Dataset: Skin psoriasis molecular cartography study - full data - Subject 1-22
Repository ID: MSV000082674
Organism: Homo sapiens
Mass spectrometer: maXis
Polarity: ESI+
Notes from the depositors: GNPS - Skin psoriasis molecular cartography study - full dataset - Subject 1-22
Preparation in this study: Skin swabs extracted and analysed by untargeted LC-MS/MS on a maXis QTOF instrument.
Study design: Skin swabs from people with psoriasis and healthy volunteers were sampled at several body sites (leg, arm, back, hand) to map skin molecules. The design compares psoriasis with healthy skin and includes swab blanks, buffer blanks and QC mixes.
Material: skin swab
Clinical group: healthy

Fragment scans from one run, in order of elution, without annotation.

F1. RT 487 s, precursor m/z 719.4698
115.0761; 82
131.1046; 69
175.1308; 100
190.0613; 67
203.1281; 88
257.2407; 68
271.1478; 66
327.2037; 82
392.2483; 66
416.1885; 76

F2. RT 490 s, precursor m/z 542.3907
81.0337; 14
115.1131; 69
116.1143; 27
117.0924; 33
173.1532; 100
185.1372; 14
231.1952; 47
233.1786; 24
371.2478; 23
429.2809; 17

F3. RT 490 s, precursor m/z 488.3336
89.0587; 25
133.0843; 26
166.0907; 24
177.1074; 36
421.2459; 29
425.3522; 26
477.3360; 22
481.2553; 29
486.3085; 25
488.3350; 100

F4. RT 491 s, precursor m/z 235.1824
86.0972; 14
87.1041; 11
164.1243; 5
235.1799; 100

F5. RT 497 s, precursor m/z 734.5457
114.0830; 5
217.1921; 4
221.1401; 5
260.1680; 4
403.2505; 4
475.2261; 4
485.3088; 5
717.3755; 4
732.4683; 4
734.5459; 100

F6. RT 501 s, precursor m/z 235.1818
86.0966; 13
87.0982; 7
175.0892; 5
192.1457; 4
235.1825; 100

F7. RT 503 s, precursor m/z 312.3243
272.1525; 7
312.3239; 100

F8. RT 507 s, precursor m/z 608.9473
115.1113; 57
117.0900; 20
173.1550; 100
214.1568; 34
231.1935; 27
233.1731; 22
243.1764; 22
301.2196; 16
330.2400; 16
608.9481; 72

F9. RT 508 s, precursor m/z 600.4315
81.0310; 17
115.1118; 52
117.0904; 35
173.1545; 100
175.1333; 19
214.1555; 30
231.1965; 33
233.1757; 26
243.1760; 17
289.2363; 13

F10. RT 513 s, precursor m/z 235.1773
86.0974; 12
114.0841; 1
174.0780; 3
207.1166; 2
235.1812; 100

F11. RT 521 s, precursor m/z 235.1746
86.0978; 100

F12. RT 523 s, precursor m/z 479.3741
125.0627; 16
155.0233; 15
155.1035; 19
160.0926; 20
235.1303; 15
253.0450; 16
341.2015; 16
350.9973; 15
423.2357; 18
479.3738; 100
